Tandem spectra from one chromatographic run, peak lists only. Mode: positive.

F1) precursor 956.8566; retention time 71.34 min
#m/e,intensity
605.6088,461
606.6381,795
607.6061,758
629.5803,273
653.6062,204
654.6322,809
655.6313,1244
656.6282,1172
657.6279,1482
682.6469,339
683.6470,502
921.8962,534
939.8658,9999
940.5916,308

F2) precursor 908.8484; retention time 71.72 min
#m/e,intensity
579.5938,540
580.5864,459
603.6101,537
604.7085,1631
605.6150,4931
606.6140,7070
607.6290,9999
608.6288,8695
609.6166,5385
625.5765,3537
627.5887,3952
634.5968,723
635.6511,488
891.9015,2274

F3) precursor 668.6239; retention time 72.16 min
#m/e,intensity
311.2648,361
369.3315,3818
370.3660,9999
371.3384,6122
483.3730,249
533.6966,207
591.5533,276
605.5757,663
623.4797,400
633.5846,236
650.6169,1415
651.6072,1741

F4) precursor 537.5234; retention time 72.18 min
#m/e,intensity
127.1110,518
141.1679,462
155.1607,743
169.1615,406
225.1320,1454
239.2601,464
263.2596,933
281.1839,4404
282.0371,992
297.3165,989
504.1241,2700
505.1474,750
520.0248,9999
521.2545,802

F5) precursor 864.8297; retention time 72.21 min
#m/e,intensity
537.6174,5820
551.6885,1731
563.6630,9999
564.5856,6806
565.6010,7934
567.6614,1059
577.6358,5170
590.7498,3401
591.6721,7738
605.7123,1163
804.6835,961
846.2717,959
846.9014,2052
847.8604,8617

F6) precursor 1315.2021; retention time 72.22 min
#m/e,intensity
568.7098,2192
657.5471,1909
978.1632,2257
1062.1578,2051
1156.0142,2189
1178.4626,3190
1199.2791,2352
1203.5541,2942
1220.3413,2633
1252.3967,3980
1265.7275,2423
1279.1650,1946
1297.3955,9999
1298.1534,1872

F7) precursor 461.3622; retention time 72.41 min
#m/e,intensity
83.0869,696
85.0663,2766
99.0785,3286
141.0332,7353
148.9699,845
155.0255,5737
166.9704,319
289.0237,9999
303.0642,8344
307.2287,3986
321.1677,3481
403.1835,412
405.2484,440
443.3729,1931

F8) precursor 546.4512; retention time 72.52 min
#m/e,intensity
156.0689,266
446.5191,508
447.4633,9999
451.3073,240
465.3384,255
470.1580,311
483.4050,295
486.4354,334
488.1130,382
490.5549,260
511.4683,471
527.6197,472
528.4619,2597
529.4059,3584

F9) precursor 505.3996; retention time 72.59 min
#m/e,intensity
221.0956,644
281.1876,2025
283.1263,2854
417.2153,1380
445.4133,623
446.2535,665
447.3711,1412
459.3938,835
460.4058,1047
470.4386,735
486.6811,848
487.5196,9999
488.4389,1599
497.0387,1268

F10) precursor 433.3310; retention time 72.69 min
#m/e,intensity
99.1018,1482
127.0272,5585
141.0536,6767
148.9665,2112
210.8836,408
275.0720,9843
289.1125,9999
293.1315,3513
307.2074,2424
320.8842,3239
322.9128,2372
345.0925,386
415.3316,1313
416.2633,724

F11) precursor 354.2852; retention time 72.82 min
#m/e,intensity
103.0486,9999
175.0804,6957
336.3786,781
337.2137,2871

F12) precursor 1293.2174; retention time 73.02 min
#m/e,intensity
477.3720,558
630.6463,634
1039.8507,523
1042.0187,904
1055.2694,561
1082.1492,765
1083.9969,645
1159.6230,549
1205.5234,963
1233.5548,1189
1245.4053,858
1257.4728,570
1275.3636,9999
1276.6370,1200

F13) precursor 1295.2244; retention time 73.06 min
#m/e,intensity
672.6488,975
1040.9691,1788
1041.9429,2121
1042.9288,2999
1043.9542,979
1177.2673,587
1221.2375,661
1234.0957,712
1235.4105,2450
1249.8417,573
1259.3937,760
1276.4707,2254
1277.4259,9999
1278.2605,1341

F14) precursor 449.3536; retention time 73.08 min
#m/e,intensity
85.1202,2942
86.1005,1488
99.1202,2044
141.0921,8681
142.1268,6821
143.0926,1741
289.1584,4531
290.1971,9999
291.1798,9965
307.2550,1126
308.2918,2873
309.2115,3418
389.3120,1092
431.3999,6952

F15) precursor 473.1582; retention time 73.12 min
#m/e,intensity
100.1122,478
103.0756,704
116.9681,2795
134.9787,323
167.1531,204
195.0359,9999
237.0829,2402
305.0909,290
361.1567,1260
417.2185,1146

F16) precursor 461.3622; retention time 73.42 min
#m/e,intensity
83.1043,454
85.1124,2788
99.0797,3430
113.0766,580
141.0810,6547
148.9567,1020
155.0843,4880
287.8731,391
289.1166,9999
303.0605,7533
307.1685,4382
321.2073,3278
387.1854,367
443.2997,2300

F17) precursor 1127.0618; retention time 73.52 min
#m/e,intensity
545.5328,742
775.6410,662
800.7974,661
814.8202,725
1027.4471,1068
1066.2273,934
1066.9933,1208
1068.1487,889
1069.0828,763
1082.1449,786
1091.4929,1014
1108.5054,3261
1109.2151,9999
1110.1611,7718

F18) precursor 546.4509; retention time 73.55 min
#m/e,intensity
445.9871,307
447.3673,9999
448.3605,305
483.4158,391
486.2825,274
504.6667,225
528.5230,1589
529.4111,2690
537.7753,234

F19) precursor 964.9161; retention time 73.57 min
#m/e,intensity
577.5422,2956
578.5318,8007
579.5283,7201
606.6174,1465
607.6432,1074
662.6471,1653
663.7421,3305
664.6656,5786
665.6710,7133
689.6624,2021
690.6963,6410
691.7085,9999
946.9358,1145
947.8879,2241

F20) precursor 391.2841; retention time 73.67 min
#m/e,intensity
113.0748,3515
148.9635,9477
166.9518,2146
260.9983,2099
279.1133,9999
279.8408,274
373.2680,973

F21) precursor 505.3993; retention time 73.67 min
#m/e,intensity
281.1122,1016
283.1297,646
417.5035,1014
431.4793,725
445.3686,1636
446.6733,820
447.4295,1230
459.4803,981
460.4341,1301
469.6674,1466
486.8505,1661
487.5537,9999
488.3993,2649
497.1048,664

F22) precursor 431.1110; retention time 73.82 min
#m/e,intensity
125.0295,765
208.9066,992
211.0053,536
237.0529,9999
318.9236,4899
319.8562,455
320.9139,9677
341.0622,493
343.0347,2336
371.0011,680
385.3087,388
412.3829,389
413.2589,2978
414.2090,684

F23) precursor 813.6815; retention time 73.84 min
#m/e,intensity
183.9564,9999
184.8283,287
628.6317,1139
753.7501,441
755.5294,406
767.2693,222
768.3239,383
769.9323,231
777.7448,527
778.6970,224
794.9288,1180
795.7662,6391
796.7656,759

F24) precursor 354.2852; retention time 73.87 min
#m/e,intensity
103.0698,9999
175.0600,6840
337.2676,2978

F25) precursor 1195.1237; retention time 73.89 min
#m/e,intensity
299.2393,328
381.3764,349
477.5042,370
585.6763,378
681.7595,435
885.9287,603
953.8414,325
1022.0762,395
1096.1027,850
1135.1627,393
1159.4608,324
1176.3268,1780
1177.2178,2477
1178.2595,9999

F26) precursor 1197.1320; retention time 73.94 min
#m/e,intensity
273.2767,428
395.3638,487
464.5670,451
483.4595,430
682.7384,605
818.9481,422
940.9332,495
1024.0762,442
1136.3456,420
1160.9044,425
1178.3501,1522
1179.2821,5454
1180.1984,9999
1181.0181,453

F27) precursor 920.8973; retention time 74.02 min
#m/e,intensity
174.9604,666
182.8590,600
184.0731,9999
239.9182,748
323.8246,655
343.3522,680
406.8100,895
410.7480,713
574.6755,655
672.3135,710
677.8033,664

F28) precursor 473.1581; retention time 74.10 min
#m/e,intensity
100.1119,243
103.0754,382
116.9679,1671
134.9786,262
195.0359,9999
237.0830,3911
361.1562,306
417.2188,618

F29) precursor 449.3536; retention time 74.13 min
#m/e,intensity
99.0878,2470
100.1038,1144
141.0900,8227
142.1012,6347
143.0629,1360
289.1438,3747
290.1284,9999
291.1173,9413
307.1528,803
308.1698,2834
309.1681,3820
389.3848,838
431.3716,6225
432.3622,932

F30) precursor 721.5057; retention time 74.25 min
#m/e,intensity
97.9195,380
100.1122,1273
115.0745,410
134.9657,411
184.0731,9999
185.0763,818
280.2711,454
354.3396,341
459.8318,396
473.8194,465
493.2402,475

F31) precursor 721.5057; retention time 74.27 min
#m/e,intensity
184.0491,1887
477.1875,1067
551.5859,617
561.6746,596
591.4934,1376
643.5837,736
661.4926,4191
663.5834,681
665.6029,906
675.3315,739
676.6815,670
685.6344,656
703.5789,9999
704.6996,3453

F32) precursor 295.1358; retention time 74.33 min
#m/e,intensity
123.0762,688
137.0560,697
149.0482,903
179.1011,620
207.1343,509
221.1354,539
235.1587,1617
237.0976,4550
249.2840,829
253.1824,548
259.2983,1555
263.2773,516
277.2012,9999
278.1344,1014

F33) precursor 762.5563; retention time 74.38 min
#m/e,intensity
100.1122,9555
124.9998,320
184.0733,9999
185.0766,267
495.2657,1081
551.3281,1499
607.3907,820

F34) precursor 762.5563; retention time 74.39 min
#m/e,intensity
184.0172,2405
505.2098,253
506.2914,238
507.2054,300
577.5385,227
607.4580,895
663.4464,9999
664.4829,268
702.7174,202
704.7147,201
743.9922,435
744.7032,1416
745.8619,1355

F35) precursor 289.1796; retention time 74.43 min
#m/e,intensity
88.0689,1172
187.0591,698
191.1728,815
205.1938,971
215.2179,906
227.1528,963
228.2810,2171
229.1252,3779
230.0817,1738
243.2754,1189
247.2244,1283
253.2322,847
271.1938,9999
272.1314,2988

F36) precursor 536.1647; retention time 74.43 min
#m/e,intensity
100.1122,1511
147.0655,518
149.0448,5678
167.0553,1088
221.0843,1236
223.0634,1107
239.0946,622
281.0512,8046
299.0618,9999
326.9656,662
341.0181,1100
344.9763,2286
359.0283,1617
415.0365,4594

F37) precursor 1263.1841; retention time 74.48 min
#m/e,intensity
341.3918,734
477.5325,605
503.5767,531
543.6328,518
545.5987,649
599.6432,765
749.9031,866
885.9115,695
1054.1382,779
1136.2180,652
1203.3247,546
1244.6803,809
1245.5538,2441
1246.2974,9999

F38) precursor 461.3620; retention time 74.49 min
#m/e,intensity
83.0719,771
85.0751,3230
141.0383,6235
148.9285,829
155.0335,4868
166.9759,418
289.0701,9999
303.1272,8734
307.1299,4470
321.2161,3425
387.1881,417
405.2709,570
443.3302,2505
444.3942,370

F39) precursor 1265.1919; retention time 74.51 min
#m/e,intensity
409.4572,386
818.8665,376
887.1102,338
920.1207,428
962.0629,341
1092.2404,586
1152.1290,341
1166.2233,494
1205.4764,457
1229.4055,545
1235.0118,400
1246.6857,1499
1247.5840,2820
1248.3230,9999

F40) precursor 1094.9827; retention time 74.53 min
#m/e,intensity
386.3549,737
773.8984,2694
805.6688,824
924.6367,642
1034.5245,638
1035.2676,1079
1037.2618,998
1039.0553,752
1051.2656,1002
1053.0946,670
1076.2941,2211
1077.2219,9999
1078.0815,4041
1085.3811,795

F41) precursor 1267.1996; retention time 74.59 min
#m/e,intensity
482.3622,1549
704.7990,1106
838.8196,1488
852.9675,1178
1014.8253,1138
1149.3090,1442
1167.9598,1962
1193.3785,1585
1207.2600,2341
1222.4156,2065
1231.9147,1112
1235.4557,1740
1249.3556,9999
1250.2289,8467

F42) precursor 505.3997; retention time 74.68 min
#m/e,intensity
137.1301,538
281.1148,815
357.1719,531
375.3794,641
389.2725,562
417.2067,779
429.1902,592
445.3853,1647
447.5150,1046
459.4736,609
460.3518,515
469.5734,759
487.4435,9999
488.3370,1622

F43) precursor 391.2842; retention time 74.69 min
#m/e,intensity
71.0956,1435
113.0821,3374
148.9938,9999
166.9610,2021
233.0837,203
261.0815,1888
279.1154,9755
373.3026,1141

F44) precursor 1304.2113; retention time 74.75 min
#m/e,intensity
1008.9288,522
1010.0564,502
1023.1383,515
1191.6130,566
1217.3625,618
1218.4727,530
1243.6151,968
1245.0481,588
1245.9235,700
1247.3140,528
1259.6189,686
1260.5974,498
1287.2146,9999
1288.1881,1350

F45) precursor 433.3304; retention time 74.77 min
#m/e,intensity
85.0926,2754
99.0947,1398
127.0700,6113
141.0890,6479
149.0058,1909
210.9781,438
275.0907,9999
289.0896,9906
293.1593,2435
307.1621,2380
319.0392,431
320.9143,3012
322.9322,1948
415.3846,1532

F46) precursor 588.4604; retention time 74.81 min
#m/e,intensity
142.0655,6266
447.3617,1151
456.3409,996
458.2819,2168
471.3284,1565
507.2921,1140
525.3790,1215
530.1796,2020
543.1745,968
552.4658,880
553.3932,2928
569.6013,1072
570.4835,9999
571.4232,5212

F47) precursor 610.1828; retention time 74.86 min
#m/e,intensity
100.1122,740
149.0449,2099
221.0843,3073
239.0949,1559
266.9996,712
281.0512,1815
283.2634,649
285.0097,3945
299.0619,2063
344.9758,538
355.0699,9999
400.9850,1369
415.0368,818
418.9953,721

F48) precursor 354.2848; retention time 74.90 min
#m/e,intensity
103.0569,9999
175.0602,7011
336.3973,803
337.2191,3127

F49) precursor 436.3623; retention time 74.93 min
#m/e,intensity
100.0632,9999
323.0352,428
324.1850,299
324.8982,405
337.2274,386
376.3547,446
380.3594,229
391.2325,9848
392.1846,389
400.3613,237
401.3507,410
417.4131,441
418.3634,3776
419.3011,1227

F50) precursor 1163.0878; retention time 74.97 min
#m/e,intensity
861.8993,9999
862.7755,202
889.9126,8027
917.9263,556
1144.4823,259
1145.2932,590
1146.3546,391

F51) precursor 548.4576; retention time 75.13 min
#m/e,intensity
305.2125,1186
418.3215,1293
448.5484,1794
449.4036,5576
475.4185,1452
485.3456,1146
488.4735,1664
490.4785,1343
506.5291,937
512.5775,1033
513.4225,1626
529.8380,1745
530.5069,9999
531.4913,4985

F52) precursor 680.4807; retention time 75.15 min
#m/e,intensity
545.6864,280
568.4131,366
606.5176,599
607.4724,288
608.5275,783
617.6057,301
620.6633,418
622.6089,405
623.5433,484
624.4333,3886
645.6564,536
661.9089,650
662.5297,9999
663.5018,2829

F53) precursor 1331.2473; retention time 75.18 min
#m/e,intensity
353.4102,664
463.5149,549
516.5997,468
614.6087,573
668.6899,499
815.7913,583
818.0076,649
886.9823,683
995.0061,510
1159.2086,694
1219.4888,471
1233.3074,519
1314.8474,5346
1315.4564,9999

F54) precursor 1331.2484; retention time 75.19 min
#m/e,intensity
341.3871,528
503.4483,336
517.6943,475
543.6686,366
557.5857,338
577.6107,522
613.8903,579
641.7092,328
749.7372,327
818.0038,553
968.0092,336
1090.0382,356
1158.2839,365
1314.2374,9999

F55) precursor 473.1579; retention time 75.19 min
#m/e,intensity
100.1122,281
103.0754,437
116.9680,2405
134.9784,264
195.0358,9999
237.0829,2419
361.1566,483
417.2188,406

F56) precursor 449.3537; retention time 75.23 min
#m/e,intensity
85.0924,2732
86.0918,1180
99.0648,2408
100.0517,1445
141.0781,8022
142.1064,5629
143.1290,1609
289.1747,3620
290.1942,9999
291.1483,9394
308.2140,2961
309.2035,3335
431.3642,6337
432.3578,918

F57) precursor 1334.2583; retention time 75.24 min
#m/e,intensity
395.4152,559
463.9199,602
681.7517,515
859.8635,606
889.0859,549
1093.3126,919
1209.0201,577
1210.1685,511
1230.3978,613
1246.3732,698
1274.3036,638
1315.7772,2191
1316.6643,4126
1317.3931,9999

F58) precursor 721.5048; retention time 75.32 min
#m/e,intensity
100.1120,1060
161.8135,342
184.0732,9999
185.0763,1637
237.1466,327
287.8546,389
373.4550,363
432.1682,366
472.0034,366
542.2538,337
585.0217,426
604.3237,347
661.4386,584
716.5258,366

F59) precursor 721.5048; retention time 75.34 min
#m/e,intensity
184.1304,1125
457.2188,607
483.5218,906
533.3946,841
634.7694,721
661.5785,4448
663.7415,1144
664.8445,947
665.5859,621
676.9252,1290
685.6149,1052
686.7207,725
703.5525,9999
704.7125,2622

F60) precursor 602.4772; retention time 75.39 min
#m/e,intensity
142.0897,744
156.0387,3556
414.1113,581
461.3398,577
473.3572,560
485.3767,780
503.4768,1126
542.4347,1105
543.2634,719
566.2833,684
567.4730,1064
584.4402,9999
585.4302,4655
593.8847,1024

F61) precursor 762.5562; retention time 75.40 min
#m/e,intensity
100.1122,9999
124.9998,221
184.0733,9560
185.0769,318
495.2661,857
551.3281,1554
607.3907,1142
663.4543,254

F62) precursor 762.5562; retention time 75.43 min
#m/e,intensity
184.0674,1848
607.4724,848
663.4602,9999
744.0056,456
744.9216,982
745.8503,767

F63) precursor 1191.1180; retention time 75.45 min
#m/e,intensity
889.9186,9999
891.1129,219
917.9448,3606
1173.3009,410
1174.3033,228

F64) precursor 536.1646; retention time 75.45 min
#m/e,intensity
100.1123,1855
149.0449,6205
167.0556,1295
221.0842,1517
223.0635,1126
239.0951,671
281.0514,8583
299.0620,9999
326.9667,765
341.0183,1058
344.9766,3054
359.0288,1597
415.0370,3462
417.8581,559

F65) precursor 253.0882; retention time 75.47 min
#m/e,intensity
100.1122,770
108.9266,4401
109.1013,276
116.9681,532
123.0806,269
126.9372,1145
132.9630,1424
150.9736,412
168.9841,9999
195.0360,400
211.0308,1810
211.1530,234
217.1588,268
235.1671,419

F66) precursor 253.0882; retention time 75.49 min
#m/e,intensity
123.1218,358
137.1335,348
151.0798,328
153.0750,346
169.0127,1163
175.1117,375
193.0026,1976
195.0437,1583
197.1758,307
207.1777,556
210.9550,9999
217.1353,1327
235.1368,7035
236.0091,426

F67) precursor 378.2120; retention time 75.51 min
#m/e,intensity
100.1230,2212
101.1002,1254
111.0863,1471
113.0326,1614
123.0773,2118
141.0038,1374
248.0776,1410
318.1863,1279
342.3312,1088
343.2089,1778
359.2906,1691
360.2509,9999
361.2618,5966
362.0439,1409

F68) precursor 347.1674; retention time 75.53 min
#m/e,intensity
111.1354,720
151.1031,901
179.0987,742
195.0931,526
235.2190,1036
237.1132,1720
247.0528,610
287.2814,2077
289.2280,923
301.2855,724
304.3579,784
305.1434,1996
329.2856,9999
330.2189,3584

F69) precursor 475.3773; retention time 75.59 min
#m/e,intensity
141.1079,1672
155.1246,1313
237.1178,995
238.0804,1058
239.0188,1112
289.0633,2949
303.0878,1976
307.2593,1243
317.3129,1584
321.1938,1237
363.2374,1091
419.2512,9999
457.3914,6215
458.2686,1022

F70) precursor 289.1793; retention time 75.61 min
#m/e,intensity
106.0998,5629
107.1221,2304
159.1694,659
215.1568,1099
228.1796,1265
229.0951,5898
230.1358,2091
231.1894,908
243.2308,1499
244.0882,663
247.2596,2038
253.2352,698
271.1989,9999
272.1380,2837

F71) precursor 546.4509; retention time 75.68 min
#m/e,intensity
447.3031,9999
447.9459,424
511.3505,232
528.3175,793
529.3906,1637

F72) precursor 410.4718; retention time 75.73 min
#m/e,intensity
217.1026,1063
222.2361,653
311.1731,1170
336.3106,786
347.3128,631
350.2495,1544
352.2720,767
364.3538,717
365.3251,1120
369.2375,1250
374.3388,610
375.3349,1224
392.3610,9999
393.2899,6128

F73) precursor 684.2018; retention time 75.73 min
#m/e,intensity
100.1123,1083
149.0449,4848
167.0552,1099
221.0841,4187
225.0427,3969
239.0946,1772
281.0509,1451
285.0096,3786
299.0617,1793
324.9849,926
341.0176,6074
355.0697,3093
359.0284,9999
400.9842,1445

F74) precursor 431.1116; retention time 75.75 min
#m/e,intensity
98.9843,9999
100.1122,359
208.9530,3203
210.9500,1421
316.9270,267
318.9222,251
320.9196,398
343.0157,520
361.0259,713

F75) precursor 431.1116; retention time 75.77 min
#m/e,intensity
125.0667,409
208.9736,1151
211.0885,395
237.0431,4628
237.7697,395
318.9168,4074
319.9990,421
320.9062,9999
321.8946,690
341.1286,395
342.9996,2163
371.1757,591
412.3586,619
413.3104,2578

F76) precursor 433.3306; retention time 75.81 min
#m/e,intensity
85.0800,2983
99.0901,1488
127.0545,6391
141.1034,6518
149.0037,2296
275.0730,9999
289.1526,9130
293.1657,3066
307.1904,2461
318.9722,444
320.9569,3252
322.9598,2556
415.3530,1709
416.2856,476

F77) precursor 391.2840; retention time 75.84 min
#m/e,intensity
113.1081,2981
149.0038,9106
166.9774,2120
260.9843,2140
279.1268,9999
289.0966,209
373.3114,984
374.3305,248

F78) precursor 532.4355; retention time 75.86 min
#m/e,intensity
142.0841,422
332.1310,472
403.2958,648
433.4174,5419
456.4800,495
469.2140,623
472.4258,949
474.4248,1062
487.3229,644
496.4476,479
497.4130,658
513.5425,430
514.4771,6035
515.3787,9999

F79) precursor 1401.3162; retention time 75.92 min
#m/e,intensity
576.4614,2048
577.6848,2548
612.6199,1955
859.0697,2257
923.8199,2293
1043.0164,2639
1128.1648,2319
1229.2777,2339
1245.7523,1880
1316.5562,4396
1347.4613,2150
1356.4619,2374
1383.5883,9409
1384.4496,9999

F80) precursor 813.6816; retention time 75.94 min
#m/e,intensity
183.9619,9999
184.8221,330
628.6694,847
753.6605,290
755.6296,315
778.0063,215
794.9216,454
795.7480,3847
796.7302,363

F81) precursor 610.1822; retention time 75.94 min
#m/e,intensity
100.1121,924
149.0448,1918
221.0840,3247
239.0947,1474
266.9985,723
281.0511,1714
283.2631,549
285.0096,3781
299.0618,1977
344.9763,652
355.0696,9999
400.9844,1335
415.0366,1032
418.9944,666

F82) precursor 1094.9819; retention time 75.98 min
#m/e,intensity
537.5405,724
631.5917,932
793.7878,2130
821.7579,1163
1007.9747,808
1021.0773,860
1034.7299,1121
1035.4442,716
1041.0316,650
1049.1953,975
1059.2001,956
1060.1996,1192
1076.9872,9999
1077.9888,8553

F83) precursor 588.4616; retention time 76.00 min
#m/e,intensity
142.0276,4982
447.4095,1614
471.3095,1054
489.3062,1555
525.3353,886
528.4938,1334
530.4867,1435
532.6287,747
544.5161,854
546.4564,751
553.4501,1318
570.4016,9999
571.5340,4820
579.7019,829

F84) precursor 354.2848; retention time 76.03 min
#m/e,intensity
103.0727,9999
175.0801,6811
337.2514,2903

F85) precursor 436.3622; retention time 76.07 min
#m/e,intensity
100.1011,9999
323.0295,370
324.1548,365
325.0379,425
337.2694,306
376.3490,306
390.3891,383
391.2946,7455
392.2960,334
400.4284,290
401.3602,470
417.4518,350
418.3582,2463
419.3142,951

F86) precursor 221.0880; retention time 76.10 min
#m/e,intensity
90.9524,198
102.9525,339
104.9681,831
116.9682,603
118.9837,7426
132.9993,448
161.0306,4814
179.0412,1651
221.0878,9999

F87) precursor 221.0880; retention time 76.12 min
#m/e,intensity
123.1590,910
125.0706,643
133.1214,1118
135.1709,946
149.0733,814
161.0529,2995
163.0887,2815
165.1889,2055
177.0945,1067
179.1718,2021
180.0391,726
193.1305,1561
203.1391,9999
204.2112,1052

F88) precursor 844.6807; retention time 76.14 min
#m/e,intensity
183.9547,9999
184.9883,514
547.7094,337
573.6086,481
656.5142,215
659.8054,355
746.1851,246
756.8627,211
770.9331,255
784.7397,214
786.5945,325
811.4789,203
826.8182,3630
827.7455,1332

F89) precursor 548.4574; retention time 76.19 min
#m/e,intensity
305.1931,1054
306.1866,1160
416.9815,810
418.3403,1517
447.4478,536
448.5248,1703
449.3651,4563
475.4447,1352
488.4703,1516
490.4558,973
503.4853,742
512.4747,829
530.4490,9999
531.3774,4274

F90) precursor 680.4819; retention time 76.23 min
#m/e,intensity
550.4197,368
563.5547,612
606.4082,614
608.4974,968
617.5922,642
620.4537,709
621.4613,368
622.4525,398
623.4946,547
624.4481,3506
645.6387,817
661.8428,919
662.5154,9999
663.6118,2291

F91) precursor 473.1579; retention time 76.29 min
#m/e,intensity
100.1122,381
103.0754,626
116.9681,1883
134.9789,225
195.0359,9999
237.0829,4294
361.1554,355
417.2188,816

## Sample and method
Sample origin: Mus musculus
Instrument: LTQ Orbitrap Velos Pro
Time: 2 days
Method: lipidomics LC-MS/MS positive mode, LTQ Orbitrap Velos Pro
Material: lung
Data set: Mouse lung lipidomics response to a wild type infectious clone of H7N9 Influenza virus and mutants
